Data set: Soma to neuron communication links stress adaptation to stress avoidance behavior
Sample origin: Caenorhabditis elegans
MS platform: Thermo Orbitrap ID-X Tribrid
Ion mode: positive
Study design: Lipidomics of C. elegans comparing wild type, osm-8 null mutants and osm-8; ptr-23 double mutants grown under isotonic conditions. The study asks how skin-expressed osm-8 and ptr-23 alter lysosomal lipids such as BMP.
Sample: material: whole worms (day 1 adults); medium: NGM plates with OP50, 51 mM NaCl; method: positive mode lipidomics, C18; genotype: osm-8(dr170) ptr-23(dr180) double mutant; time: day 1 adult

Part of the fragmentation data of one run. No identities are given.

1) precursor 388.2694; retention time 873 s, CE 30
strong (>30%): 88.112
medium (5-30%): 65.044 71.069 128.154

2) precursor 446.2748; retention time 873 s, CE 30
strong (>30%): 57.507 58.730 59.061 88.112 91.376 116.656 216.318 270.567
medium (5-30%): 74.279

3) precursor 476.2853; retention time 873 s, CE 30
strong (>30%): 59.060 102.127 128.918 452.784

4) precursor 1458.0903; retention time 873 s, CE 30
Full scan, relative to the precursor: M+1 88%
strong (>30%): 337.275 603.536
medium (5-30%): 184.074 254.830 360.937 371.157 373.038 434.067 518.702

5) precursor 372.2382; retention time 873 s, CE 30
strong (>30%): 88.112 91.965 234.546

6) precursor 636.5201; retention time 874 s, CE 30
strong (>30%): 422.398 636.521
medium (5-30%): 82.118 123.117

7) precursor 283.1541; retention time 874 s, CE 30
strong (>30%): 63.141 66.453 69.049 72.178 74.728 153.533 156.193

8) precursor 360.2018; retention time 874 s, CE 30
strong (>30%): 88.112 110.911 231.918 297.756

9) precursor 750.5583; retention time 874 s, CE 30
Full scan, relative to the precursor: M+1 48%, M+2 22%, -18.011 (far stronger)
strong (>30%): 88.112
weak (<5%): 184.073 190.004 296.243

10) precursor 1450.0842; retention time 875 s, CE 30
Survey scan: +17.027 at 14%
strong (>30%): 565.518 603.534
medium (5-30%): 180.167 604.538 759.158 1227.887

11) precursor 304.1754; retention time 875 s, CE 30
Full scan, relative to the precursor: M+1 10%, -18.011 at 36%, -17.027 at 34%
strong (>30%): 97.014 157.918 180.097 192.955

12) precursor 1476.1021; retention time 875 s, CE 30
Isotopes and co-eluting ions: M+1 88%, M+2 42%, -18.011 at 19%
strong (>30%): 591.535 603.535
medium (5-30%): 592.539 604.543
weak (<5%): 184.073 263.238 265.253 267.267 308.293 337.273 591.439

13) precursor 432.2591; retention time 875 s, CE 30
strong (>30%): 60.857 88.112 107.249 142.889
medium (5-30%): 60.646 91.217

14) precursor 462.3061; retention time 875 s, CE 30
strong (>30%): 88.112 102.128 117.142 123.081 284.945

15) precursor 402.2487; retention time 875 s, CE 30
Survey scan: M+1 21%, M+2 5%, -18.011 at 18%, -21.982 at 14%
strong (>30%): 88.112 93.905 204.258 266.914

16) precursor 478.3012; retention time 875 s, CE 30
strong (>30%): 88.112
medium (5-30%): 71.916 97.064 129.029

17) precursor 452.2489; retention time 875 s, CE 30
strong (>30%): 89.060 133.086 137.923 338.714

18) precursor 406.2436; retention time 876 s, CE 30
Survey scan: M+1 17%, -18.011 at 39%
strong (>30%): 88.112 111.848 113.968 171.123 222.028 243.112

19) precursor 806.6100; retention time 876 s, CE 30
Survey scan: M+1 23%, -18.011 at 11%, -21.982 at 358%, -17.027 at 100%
strong (>30%): 184.073
weak (<5%): 86.096 102.055 104.107 125.000 747.531

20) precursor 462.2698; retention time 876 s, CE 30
strong (>30%): 88.112 157.142 289.896 435.686

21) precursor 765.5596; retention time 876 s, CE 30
strong (>30%): 102.127 184.073 185.076
medium (5-30%): 103.132 164.008 186.077 340.320 359.262 603.532 625.518
weak (<5%): 81.070 87.015 139.972 592.817

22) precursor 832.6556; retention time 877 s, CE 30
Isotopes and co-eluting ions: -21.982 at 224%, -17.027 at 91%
strong (>30%): 102.055 184.073
medium (5-30%): 119.915 135.118 307.303 352.320 535.156 585.072 604.541 717.843

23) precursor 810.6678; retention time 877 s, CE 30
strong (>30%): 184.073 185.077 222.014
medium (5-30%): 120.966 186.078
weak (<5%): 86.096 95.085 97.065 101.108 124.037 129.825 187.080 221.985 291.911 307.300 345.928 441.238 678.458 709.520

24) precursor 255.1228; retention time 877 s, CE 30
strong (>30%): 57.999 123.080 188.992 221.095

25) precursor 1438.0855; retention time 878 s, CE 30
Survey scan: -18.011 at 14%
strong (>30%): 565.517 591.533
medium (5-30%): 1001.361 1341.839

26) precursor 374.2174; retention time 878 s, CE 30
strong (>30%): 59.061 88.112 109.064 133.155 137.985 173.879

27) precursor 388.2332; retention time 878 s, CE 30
strong (>30%): 59.060 88.112
medium (5-30%): 54.305 103.402 152.537 156.020

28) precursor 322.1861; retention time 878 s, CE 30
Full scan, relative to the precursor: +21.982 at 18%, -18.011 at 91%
strong (>30%): 61.652 71.316 77.278 100.390 131.244 193.518 254.545

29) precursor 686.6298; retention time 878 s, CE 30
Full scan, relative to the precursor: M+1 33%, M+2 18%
strong (>30%): 192.515 199.673 320.802 358.014

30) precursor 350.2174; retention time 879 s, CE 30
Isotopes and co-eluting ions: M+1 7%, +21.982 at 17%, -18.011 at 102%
strong (>30%): 51.411 64.837 156.556 236.806

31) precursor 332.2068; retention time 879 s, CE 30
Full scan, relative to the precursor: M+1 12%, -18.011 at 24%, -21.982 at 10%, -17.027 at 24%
strong (>30%): 66.719 72.558 89.963 122.412 123.466 161.290 171.565 315.471

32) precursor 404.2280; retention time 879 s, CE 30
strong (>30%): 63.028 82.968 88.112 97.065 125.039 171.991 335.914

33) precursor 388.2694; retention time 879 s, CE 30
strong (>30%): 53.263 61.557 88.112 99.044
medium (5-30%): 67.685 267.033

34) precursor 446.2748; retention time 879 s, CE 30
strong (>30%): 59.772 77.718 88.112 283.809 353.287
medium (5-30%): 68.793

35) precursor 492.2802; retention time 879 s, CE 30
strong (>30%): 88.112 102.128 236.299 310.740

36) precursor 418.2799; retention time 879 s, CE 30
strong (>30%): 59.061 74.096 88.112 329.826

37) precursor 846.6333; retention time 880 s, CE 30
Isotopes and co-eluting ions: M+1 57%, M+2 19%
strong (>30%): 100.093 562.242 591.533 663.535

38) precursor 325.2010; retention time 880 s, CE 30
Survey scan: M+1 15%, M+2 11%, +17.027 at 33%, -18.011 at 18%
strong (>30%): 51.915 53.918 76.900 123.081 164.976 200.020 255.803

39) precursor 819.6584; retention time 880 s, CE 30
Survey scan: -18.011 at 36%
strong (>30%): 184.074 591.535
medium (5-30%): 87.090 88.112 160.024 626.068 695.029

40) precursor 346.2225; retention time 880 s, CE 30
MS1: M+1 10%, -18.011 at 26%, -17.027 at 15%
strong (>30%): 161.228
